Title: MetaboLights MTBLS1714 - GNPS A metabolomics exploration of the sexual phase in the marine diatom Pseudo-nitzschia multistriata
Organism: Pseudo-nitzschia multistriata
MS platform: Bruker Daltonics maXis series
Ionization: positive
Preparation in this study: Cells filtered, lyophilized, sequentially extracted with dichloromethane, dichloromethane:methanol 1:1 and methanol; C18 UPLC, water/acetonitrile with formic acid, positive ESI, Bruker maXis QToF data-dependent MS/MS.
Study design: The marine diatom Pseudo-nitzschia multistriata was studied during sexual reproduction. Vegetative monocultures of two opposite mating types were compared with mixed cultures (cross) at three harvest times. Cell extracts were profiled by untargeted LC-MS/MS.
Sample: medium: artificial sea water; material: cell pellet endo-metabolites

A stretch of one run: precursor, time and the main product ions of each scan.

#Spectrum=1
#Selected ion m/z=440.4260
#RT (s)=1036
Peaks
81.0742 ... 4
84.0852 ... 5
85.0692 ... 8
102.0966 ... 12
283.2751 ... 23
284.2786 ... 5
300.3024 ... 18
301.3057 ... 4
340.3347 ... 73
341.3381 ... 17
440.4266 ... 100

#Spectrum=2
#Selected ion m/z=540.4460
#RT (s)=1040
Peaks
81.0741 ... 15
84.0851 ... 8
102.0966 ... 17
123.1230 ... 20
283.2751 ... 17
300.3025 ... 4
340.3348 ... 100
341.3384 ... 24
540.4456 ... 55

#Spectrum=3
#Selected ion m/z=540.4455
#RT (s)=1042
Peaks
81.0743 ... 12
84.0853 ... 7
102.0966 ... 17
123.1230 ... 18
283.2753 ... 18
300.3023 ... 6
340.3349 ... 100
341.3383 ... 22
540.4456 ... 50

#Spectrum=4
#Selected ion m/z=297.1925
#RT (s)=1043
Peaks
109.1064 ... 19
297.1924 ... 100

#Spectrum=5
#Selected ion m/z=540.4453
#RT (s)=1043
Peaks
81.0742 ... 12
84.0852 ... 7
102.0966 ... 17
123.1230 ... 20
283.2750 ... 18
300.3023 ... 5
340.3348 ... 100
341.3383 ... 22
540.4452 ... 49

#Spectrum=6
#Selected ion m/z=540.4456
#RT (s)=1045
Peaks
81.0743 ... 13
84.0852 ... 7
102.0966 ... 18
123.1230 ... 22
283.2754 ... 18
300.3027 ... 5
340.3350 ... 100
341.3383 ... 21
540.4455 ... 51

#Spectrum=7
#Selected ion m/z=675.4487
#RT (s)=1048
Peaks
67.0581 ... 10
81.0741 ... 6
91.0591 ... 7
105.0749 ... 8
107.0907 ... 10
109.1068 ... 100
110.1108 ... 9
119.0911 ... 11
127.1185 ... 8
133.1078 ... 8
135.0872 ... 13
147.0879 ... 7
149.1036 ... 26
159.0885 ... 6
161.1034 ... 7
179.1152 ... 7
197.1410 ... 6
201.1361 ... 6

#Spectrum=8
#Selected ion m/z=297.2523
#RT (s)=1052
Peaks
95.0908 ... 3
109.1072 ... 3
297.2523 ... 100

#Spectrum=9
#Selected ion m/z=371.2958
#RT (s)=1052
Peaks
63.0030 ... 4
79.0586 ... 4
80.0306 ... 12
81.0742 ... 24
84.0854 ... 9
95.0901 ... 6
102.0968 ... 12
120.0635 ... 100
121.0669 ... 6
122.0603 ... 31
123.1230 ... 35
146.0801 ... 6
283.2753 ... 32
284.2787 ... 5
320.1749 ... 9
340.3347 ... 56
341.3384 ... 12
371.2953 ... 29

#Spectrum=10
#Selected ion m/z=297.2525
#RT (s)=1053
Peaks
109.1072 ... 3
297.2522 ... 100

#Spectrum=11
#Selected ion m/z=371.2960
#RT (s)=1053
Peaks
80.0306 ... 11
81.0744 ... 25
84.0853 ... 9
95.0903 ... 6
102.0967 ... 13
120.0635 ... 100
121.0669 ... 6
122.0607 ... 31
123.1230 ... 37
124.1266 ... 4
146.0805 ... 4
283.2753 ... 27
284.2785 ... 5
320.1753 ... 10
340.3349 ... 50
341.3382 ... 13
371.2955 ... 26

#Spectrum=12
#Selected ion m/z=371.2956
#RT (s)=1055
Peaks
63.0031 ... 5
79.0585 ... 4
80.0305 ... 11
81.0741 ... 24
84.0852 ... 9
95.0904 ... 6
102.0965 ... 15
120.0633 ... 100
121.0667 ... 6
122.0607 ... 31
123.1229 ... 39
146.0801 ... 4
283.2749 ... 27
284.2784 ... 5
320.1757 ... 9
340.3347 ... 52
341.3376 ... 11
371.2954 ... 25

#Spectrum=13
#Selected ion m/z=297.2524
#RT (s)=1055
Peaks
297.2523 ... 100

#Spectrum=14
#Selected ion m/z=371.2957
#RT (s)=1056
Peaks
79.0583 ... 4
80.0303 ... 11
81.0741 ... 21
84.0850 ... 7
102.0964 ... 12
120.0633 ... 100
121.0668 ... 5
122.0605 ... 32
123.1228 ... 42
146.0801 ... 5
283.2751 ... 25
284.2784 ... 4
320.1752 ... 9
340.3345 ... 49
341.3380 ... 11
371.2951 ... 21

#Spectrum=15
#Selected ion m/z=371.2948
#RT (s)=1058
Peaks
80.0303 ... 10
81.0743 ... 21
84.0852 ... 8
95.0904 ... 6
102.0966 ... 13
120.0633 ... 100
121.0670 ... 5
122.0606 ... 28
123.1228 ... 40
146.0797 ... 5
283.2748 ... 27
284.2790 ... 5
320.1754 ... 8
340.3347 ... 52
341.3382 ... 12
371.2954 ... 26

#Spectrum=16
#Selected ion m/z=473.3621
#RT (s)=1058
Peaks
341.1924 ... 33
342.1968 ... 5
473.3622 ... 100

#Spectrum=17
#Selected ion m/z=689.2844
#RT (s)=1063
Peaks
109.1066 ... 11
120.0630 ... 4
149.1032 ... 5
371.2952 ... 13
371.7966 ... 6
621.2968 ... 4
643.2781 ... 100
644.2812 ... 33
645.2841 ... 7

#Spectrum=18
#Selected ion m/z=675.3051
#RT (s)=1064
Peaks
109.1068 ... 2
149.1030 ... 1
181.0345 ... 2
409.1909 ... 1
675.3051 ... 100

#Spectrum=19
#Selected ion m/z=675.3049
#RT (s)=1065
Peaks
67.0579 ... 1
83.0534 ... 1
91.0594 ... 1
109.1065 ... 4
119.0913 ... 1
149.1030 ... 2
181.0342 ... 2
409.1903 ... 1
471.1476 ... 2
675.3049 ... 100

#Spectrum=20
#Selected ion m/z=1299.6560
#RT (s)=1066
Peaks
455.1524 ... 29
456.1556 ... 6
605.2608 ... 26
606.2640 ... 8
661.3250 ... 100
662.3284 ... 37
663.3311 ... 7

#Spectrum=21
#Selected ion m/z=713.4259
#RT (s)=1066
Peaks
149.1018 ... 7
191.1124 ... 6
195.0119 ... 12
202.1449 ... 6
273.1575 ... 6
284.1505 ... 6
339.2062 ... 5
351.2065 ... 17
352.2114 ... 6
355.2018 ... 10
368.2099 ... 20
369.2159 ... 10
385.2126 ... 6
434.2597 ... 5
559.3235 ... 11
560.3230 ... 6
653.4026 ... 5
713.4259 ... 100

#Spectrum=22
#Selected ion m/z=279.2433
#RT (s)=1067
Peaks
65.0422 ... 6
67.0579 ... 76
69.0737 ... 6
79.0585 ... 17
81.0742 ... 100
82.0778 ... 7
91.0591 ... 5
93.0746 ... 7
95.0905 ... 77
107.0908 ... 7
109.1067 ... 56
121.1075 ... 7
123.1229 ... 45
124.1264 ... 6
135.1236 ... 6
137.1392 ... 15
187.1568 ... 5
279.2439 ... 21

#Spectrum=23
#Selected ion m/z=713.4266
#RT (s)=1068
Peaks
149.1024 ... 4
191.1126 ... 7
195.0114 ... 8
202.1445 ... 9
339.2070 ... 5
342.1935 ... 6
351.2071 ... 19
352.2108 ... 6
355.2020 ... 10
368.2102 ... 26
369.2161 ... 9
385.2142 ... 6
421.2505 ... 5
434.2590 ... 7
471.1483 ... 4
559.3233 ... 12
653.4043 ... 5
713.4266 ... 100

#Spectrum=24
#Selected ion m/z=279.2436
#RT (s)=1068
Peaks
67.0579 ... 81
69.0735 ... 7
79.0584 ... 21
81.0742 ... 100
82.0776 ... 6
91.0591 ... 5
93.0749 ... 10
95.0905 ... 86
96.0940 ... 6
107.0910 ... 6
109.1068 ... 64
110.1103 ... 6
121.1073 ... 6
123.1230 ... 40
135.1237 ... 5
137.1393 ... 13
173.1408 ... 6
279.2436 ... 20

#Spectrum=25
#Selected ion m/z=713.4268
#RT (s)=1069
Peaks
191.1129 ... 6
195.0123 ... 8
202.1444 ... 8
273.1577 ... 6
339.2065 ... 6
342.1938 ... 6
351.2074 ... 18
352.2116 ... 7
355.2024 ... 10
368.2103 ... 23
369.2154 ... 10
385.2135 ... 8
434.2588 ... 8
471.1475 ... 10
559.3229 ... 13
653.4031 ... 6
675.3052 ... 10
713.4263 ... 100

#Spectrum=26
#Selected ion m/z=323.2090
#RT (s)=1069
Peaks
321.2750 ... 4
323.2087 ... 100

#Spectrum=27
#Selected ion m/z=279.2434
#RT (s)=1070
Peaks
65.0422 ... 6
67.0579 ... 80
69.0738 ... 7
79.0584 ... 20
81.0742 ... 100
82.0777 ... 6
91.0589 ... 6
93.0748 ... 10
95.0905 ... 86
96.0940 ... 7
107.0910 ... 7
109.1067 ... 68
121.1072 ... 9
123.1230 ... 48
135.1234 ... 7
137.1392 ... 18
173.1406 ... 7
279.2437 ... 26

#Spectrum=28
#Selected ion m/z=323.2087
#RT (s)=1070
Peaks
67.0577 ... 3
81.0746 ... 4
95.0904 ... 4
323.2094 ... 100

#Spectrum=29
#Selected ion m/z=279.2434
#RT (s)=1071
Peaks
65.0421 ... 6
67.0579 ... 83
69.0736 ... 6
79.0584 ... 21
81.0741 ... 100
82.0778 ... 7
91.0590 ... 7
93.0747 ... 10
95.0905 ... 84
96.0940 ... 6
107.0913 ... 6
109.1067 ... 66
121.1072 ... 9
123.1230 ... 45
135.1234 ... 7
137.1392 ... 15
173.1407 ... 5
279.2435 ... 24

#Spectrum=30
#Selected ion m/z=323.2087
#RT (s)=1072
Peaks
81.0741 ... 6
137.1387 ... 4
321.2536 ... 3
323.2089 ... 100

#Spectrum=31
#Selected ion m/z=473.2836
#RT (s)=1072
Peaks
395.2496 ... 8
413.2601 ... 16
414.2647 ... 7
455.2716 ... 6
471.2537 ... 12
473.2830 ... 100

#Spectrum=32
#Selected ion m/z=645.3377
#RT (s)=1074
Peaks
323.2102 ... 5
343.2357 ... 6
347.2084 ... 11
573.2405 ... 5
645.3375 ... 100

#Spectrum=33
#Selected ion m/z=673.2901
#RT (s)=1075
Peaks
109.1064 ... 10
149.1032 ... 4
471.1490 ... 4
673.2903 ... 100

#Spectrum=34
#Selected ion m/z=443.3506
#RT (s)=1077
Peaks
297.2923 ... 3
377.2815 ... 4
443.3511 ... 100

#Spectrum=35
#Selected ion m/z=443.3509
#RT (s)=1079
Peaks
377.2809 ... 4
443.3514 ... 100

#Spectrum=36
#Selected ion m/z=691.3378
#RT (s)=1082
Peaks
105.0752 ... 1
109.1070 ... 2
149.1035 ... 1
181.0340 ... 2
323.2072 ... 1
353.2018 ... 1
363.1841 ... 1
409.1911 ... 2
521.4756 ... 2
605.2631 ... 1
661.3254 ... 15
662.3292 ... 5
663.3310 ... 1
691.3374 ... 100

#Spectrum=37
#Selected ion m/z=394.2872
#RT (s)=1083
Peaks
267.1754 ... 7
285.1859 ... 8
394.2874 ... 100

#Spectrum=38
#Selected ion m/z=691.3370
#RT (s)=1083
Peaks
83.0536 ... 1
91.0589 ... 1
105.0754 ... 1
107.0911 ... 1
109.1065 ... 4
119.0910 ... 1
147.0878 ... 1
149.1030 ... 2
159.0889 ... 1
181.0344 ... 2
323.2092 ... 1
409.1915 ... 2
521.4760 ... 2
605.2624 ... 1
661.3261 ... 13
662.3287 ... 5
663.3340 ... 1
691.3375 ... 100

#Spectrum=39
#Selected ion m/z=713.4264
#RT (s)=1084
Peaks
191.1133 ... 10
195.0119 ... 11
202.1443 ... 8
273.1575 ... 14
274.1641 ... 6
342.1945 ... 8
351.2075 ... 19
352.2121 ... 6
355.2021 ... 12
368.2117 ... 21
369.2156 ... 8
385.2151 ... 7
408.2430 ... 7
433.2520 ... 5
434.2587 ... 6
559.3224 ... 11
653.4022 ... 6
713.4268 ... 100

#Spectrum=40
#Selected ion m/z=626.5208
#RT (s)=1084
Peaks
81.0742 ... 11
84.0854 ... 8
102.0967 ... 28
123.1227 ... 11
283.2753 ... 24
284.2776 ... 5
325.2276 ... 8
340.3349 ... 100
341.3384 ... 25
626.5209 ... 68

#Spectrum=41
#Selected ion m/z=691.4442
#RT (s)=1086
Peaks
67.0578 ... 13
81.0743 ... 7
91.0589 ... 7
95.0542 ... 12
105.0754 ... 10
107.0910 ... 8
109.1068 ... 100
110.1102 ... 8
119.0917 ... 11
133.1077 ... 11
135.0872 ... 9
147.0874 ... 8
149.1035 ... 11
159.0878 ... 13
161.1040 ... 7
171.1248 ... 7
197.1414 ... 7
213.1367 ... 8

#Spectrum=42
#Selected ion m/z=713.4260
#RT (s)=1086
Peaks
191.1128 ... 8
195.0115 ... 13
202.1441 ... 7
261.1568 ... 4
273.1569 ... 5
274.1650 ... 4
339.2065 ... 5
342.1935 ... 5
351.2074 ... 21
352.2114 ... 5
355.2019 ... 13
368.2104 ... 20
369.2156 ... 8
385.2134 ... 6
434.2582 ... 6
559.3227 ... 10
653.4035 ... 6
713.4261 ... 100

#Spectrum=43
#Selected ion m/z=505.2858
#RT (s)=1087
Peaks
74.0642 ... 5
123.1231 ... 7
124.1180 ... 24
136.0589 ... 100
137.0628 ... 6
138.0562 ... 22
218.1400 ... 8
505.2857 ... 13

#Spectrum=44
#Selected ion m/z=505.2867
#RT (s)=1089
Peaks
74.0642 ... 6
123.1232 ... 7
124.1184 ... 20
136.0591 ... 100
137.0625 ... 5
138.0563 ... 24
218.1407 ... 7
505.2867 ... 9

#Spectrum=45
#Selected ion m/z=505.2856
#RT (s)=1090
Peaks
74.0640 ... 5
123.1229 ... 7
124.1182 ... 20
136.0590 ... 100
137.0624 ... 6
138.0562 ... 26
162.0759 ... 4
218.1406 ... 7
505.2862 ... 9

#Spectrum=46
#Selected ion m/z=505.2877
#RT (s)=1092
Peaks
74.0642 ... 5
123.1232 ... 7
124.1184 ... 20
136.0591 ... 100
137.0622 ... 4
138.0564 ... 25
162.0759 ... 4
218.1406 ... 7
505.2870 ... 10

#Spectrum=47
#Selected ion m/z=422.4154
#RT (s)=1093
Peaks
84.0853 ... 8
102.0963 ... 13
283.2756 ... 11
340.3346 ... 100
341.3387 ... 21

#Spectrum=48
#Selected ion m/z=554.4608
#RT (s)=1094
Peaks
81.0741 ... 9
84.0851 ... 9
102.0966 ... 20
123.1229 ... 16
283.2745 ... 21
340.3344 ... 100
341.3376 ... 22
554.4604 ... 51

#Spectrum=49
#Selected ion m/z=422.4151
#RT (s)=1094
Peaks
84.0851 ... 7
102.0964 ... 12
283.2741 ... 13
340.3345 ... 100
341.3376 ... 24

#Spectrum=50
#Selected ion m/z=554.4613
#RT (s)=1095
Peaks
81.0742 ... 13
84.0852 ... 7
102.0962 ... 18
115.0445 ... 4
123.1226 ... 17
283.2746 ... 17
340.3344 ... 100
341.3381 ... 25
554.4610 ... 44

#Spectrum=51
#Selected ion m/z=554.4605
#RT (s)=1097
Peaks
81.0741 ... 13
84.0852 ... 8
102.0964 ... 17
115.0447 ... 5
123.1228 ... 19
283.2744 ... 16
299.2080 ... 82
300.2114 ... 19
340.3347 ... 100
341.3376 ... 23
366.3509 ... 5
554.4614 ... 41

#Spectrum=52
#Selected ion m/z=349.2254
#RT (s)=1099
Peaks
123.0471 ... 3
347.2086 ... 3
349.2250 ... 100

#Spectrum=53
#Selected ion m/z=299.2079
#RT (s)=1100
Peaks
70.0688 ... 7
83.0898 ... 8
85.1058 ... 6
88.0804 ... 49
95.0905 ... 5
220.2240 ... 7
272.3065 ... 7
299.2084 ... 100

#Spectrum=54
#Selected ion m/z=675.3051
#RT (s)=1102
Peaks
109.1064 ... 2
149.1034 ... 3
349.2253 ... 56
350.2286 ... 11
371.2679 ... 3
373.2259 ... 9
374.2289 ... 2
673.3260 ... 28
675.3048 ... 100

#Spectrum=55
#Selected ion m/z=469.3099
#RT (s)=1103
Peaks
343.2382 ... 15
344.2409 ... 2
469.3101 ... 100

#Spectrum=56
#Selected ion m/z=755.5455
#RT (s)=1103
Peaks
67.0578 ... 5
79.0583 ... 5
81.0743 ... 12
84.0853 ... 7
86.1007 ... 6
91.0593 ... 6
99.0490 ... 5
102.0966 ... 18
123.1226 ... 14
125.0062 ... 6
184.0817 ... 44
386.3204 ... 100
387.3236 ... 27
388.3265 ... 5
755.5447 ... 50

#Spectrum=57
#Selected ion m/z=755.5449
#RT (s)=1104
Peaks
67.0578 ... 4
79.0583 ... 6
81.0741 ... 15
84.0854 ... 8
86.1014 ... 6
91.0593 ... 7
95.0907 ... 4
99.0489 ... 5
102.0967 ... 23
123.1231 ... 13
125.0063 ... 6
184.0818 ... 43
386.3203 ... 100
387.3233 ... 29
755.5454 ... 48

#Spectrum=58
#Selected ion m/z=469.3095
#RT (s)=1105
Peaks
343.2383 ... 14
344.2424 ... 3
469.3099 ... 100

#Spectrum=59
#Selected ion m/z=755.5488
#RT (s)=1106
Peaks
81.0738 ... 10
84.0853 ... 7
86.1008 ... 11
102.0963 ... 21
123.1229 ... 14
125.0056 ... 10
184.0816 ... 78
185.0854 ... 7
386.3201 ... 100
387.3234 ... 24
388.3257 ... 5
755.5445 ... 52

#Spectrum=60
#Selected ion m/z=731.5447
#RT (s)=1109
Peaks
79.0583 ... 4
81.0742 ... 10
84.0848 ... 8
93.0743 ... 5
102.0965 ... 23
123.1228 ... 15
184.0807 ... 6
305.2603 ... 6
362.3195 ... 100
363.3226 ... 25
731.5458 ... 54
